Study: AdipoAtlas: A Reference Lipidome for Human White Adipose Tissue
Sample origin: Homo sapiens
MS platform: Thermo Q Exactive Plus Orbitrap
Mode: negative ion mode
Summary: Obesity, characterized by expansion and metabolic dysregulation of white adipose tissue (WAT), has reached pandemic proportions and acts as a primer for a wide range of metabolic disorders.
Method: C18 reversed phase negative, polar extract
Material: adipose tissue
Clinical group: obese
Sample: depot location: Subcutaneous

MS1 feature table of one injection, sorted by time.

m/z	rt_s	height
553.326	404	3.6e4
294.953	405	1.8e5
376.262	405	8.1e4
478.294	405	6.2e4
257.212	407	4.1e4
206.973	408	6.2e5
178.978	413	8.6e5
729.422	416	3.3e4
271.228	418	7.5e4
301.217	422	1.2e5
242.943	423	1.1e6
178.978	423	8.1e5
524.336	424	3.7e5
284.925	424	3.7e4
387.156	424	3.4e4
363.942	424	3.3e4
288.937	424	1.1e5
148.950	425	6.6e4
592.323	425	5.2e4
310.931	427	6.2e5
436.283	432	1.3e5
178.978	433	7.8e5
242.943	434	1.1e6
277.217	436	4.8e4
178.978	437	7.3e5
653.406	437	2.7e5
134.865	441	8.3e5
178.978	441	7.2e5
242.943	441	1.1e6
297.243	441	4.6e4
526.351	442	9.0e4
242.943	443	1.1e6
304.914	443	2.5e5
550.352	443	6.1e4
377.237	444	3.3e4
655.422	446	7.8e5
701.427	446	1.9e5
691.398	446	1.7e5
718.417	446	3.6e4
489.277	446	3.5e4
178.978	448	7.5e5
388.307	448	4.3e4
339.233	449	4.4e4
462.299	449	4.4e4
365.237	450	3.6e4
288.936	451	1.1e5
440.889	452	2.0e5
576.864	452	1.1e5
530.867	453	6.5e4
552.367	453	5.9e4
583.256	453	4.7e4
364.938	453	3.8e4
712.838	453	3.7e4
572.852	453	5.9e4
588.837	453	3.7e4
356.924	454	5.6e4
344.281	454	3.3e4
178.978	455	7.1e5
243.953	456	5.6e4
299.259	456	4.9e4
447.909	456	3.6e4
498.847	456	3.6e4
146.966	456	1.2e5
226.963	456	8.2e4
492.899	456	5.8e4
598.855	456	4.6e4
134.866	457	3.1e5
508.876	457	1.5e5
504.864	457	9.5e4
718.856	457	4.2e4
166.924	457	9.4e4
158.975	463	8.5e5
178.978	463	7.1e5
297.243	463	3.8e4
356.924	464	4.8e4
356.130	466	7.3e4
227.202	467	3.4e4
242.943	469	1.1e6
158.978	470	8.2e5
271.228	473	8.7e4
327.233	474	8.4e5
395.220	474	6.5e4
370.296	474	4.0e4
463.208	474	3.3e4
242.943	476	1.1e6
178.978	476	6.8e5
288.936	476	1.1e5
695.416	478	7.7e4
393.214	479	7.4e4
404.302	479	4.4e4
158.975	481	8.6e5
435.185	482	3.3e4
697.432	482	2.4e5
451.163	482	4.2e4
382.145	483	1.0e5
743.438	483	5.6e4
733.409	483	5.4e4
415.192	483	4.2e4
698.436	484	1.1e5
519.150	484	4.1e4
587.138	484	5.5e4
387.197	484	5.5e4
158.976	485	8.7e5
253.217	485	1.2e5
178.978	486	5.8e5
520.385	486	4.9e4
569.365	487	5.7e4
568.362	489	2.2e5
178.978	491	6.3e5
134.866	491	3.4e5
416.302	492	4.7e4
299.259	494	5.4e4
501.178	495	5.1e4
371.220	496	9.2e4
433.191	496	6.8e4
637.153	496	4.1e4
437.212	496	3.7e4
432.161	496	3.5e4
569.166	496	3.9e4
439.208	497	5.7e4
265.951	499	4.3e4
288.937	502	1.1e5
588.898	502	1.0e5
356.924	502	4.9e4
582.881	503	1.6e5
510.881	504	7.5e4
718.856	504	3.7e4
436.877	505	1.0e5
498.916	505	4.0e4
178.978	506	6.4e5
514.893	506	2.8e5
650.868	506	7.8e4
644.851	506	6.6e4
424.912	506	6.5e4
297.243	506	5.9e4
395.908	506	5.2e4
578.869	506	4.4e4
560.886	506	3.9e4
438.874	506	3.7e4
656.885	506	3.6e4
217.865	506	5.0e4
712.839	506	3.5e4
640.839	506	3.3e4
430.860	506	3.3e4
370.887	507	5.9e4
352.912	507	5.2e4
191.946	508	1.2e5
158.975	509	9.1e5
134.865	510	9.2e5
413.212	512	6.4e4
409.191	513	8.6e4
415.208	513	3.6e4
329.249	514	2.2e5
393.213	515	4.1e4
568.362	515	1.1e6
158.976	515	1.1e6
636.349	515	1.4e5
704.337	515	7.5e4
347.220	515	5.1e4
379.158	515	4.9e4
681.140	515	4.0e4
558.333	515	3.3e4
772.324	515	3.3e4
477.178	516	8.6e4
597.176	516	3.4e4
349.242	516	1.4e5
461.201	516	6.5e4
158.976	517	1.1e6
408.161	517	1.1e5
545.166	517	7.1e4
279.233	517	7.1e5
441.207	518	5.2e4
158.975	519	1.0e6
613.153	519	7.7e4
419.180	521	1.3e5
158.977	522	9.3e5
480.309	522	7.1e4
420.183	522	4.2e4
737.427	522	3.9e4
504.442	523	3.5e4
739.443	523	7.6e4
180.912	525	3.5e4
178.978	526	6.2e5
397.221	526	1.1e5
396.218	528	4.4e5
158.975	531	8.4e5
391.262	531	3.4e4
256.955	537	8.2e4
172.958	538	5.3e4
243.953	540	4.8e4
302.899	540	4.6e4
134.866	543	3.4e5
356.924	543	5.4e4
474.380	545	9.8e4
516.442	545	5.5e4
329.249	548	1.2e5
419.180	550	8.9e4
403.264	550	5.6e4
134.865	551	8.9e5
299.259	551	3.6e4
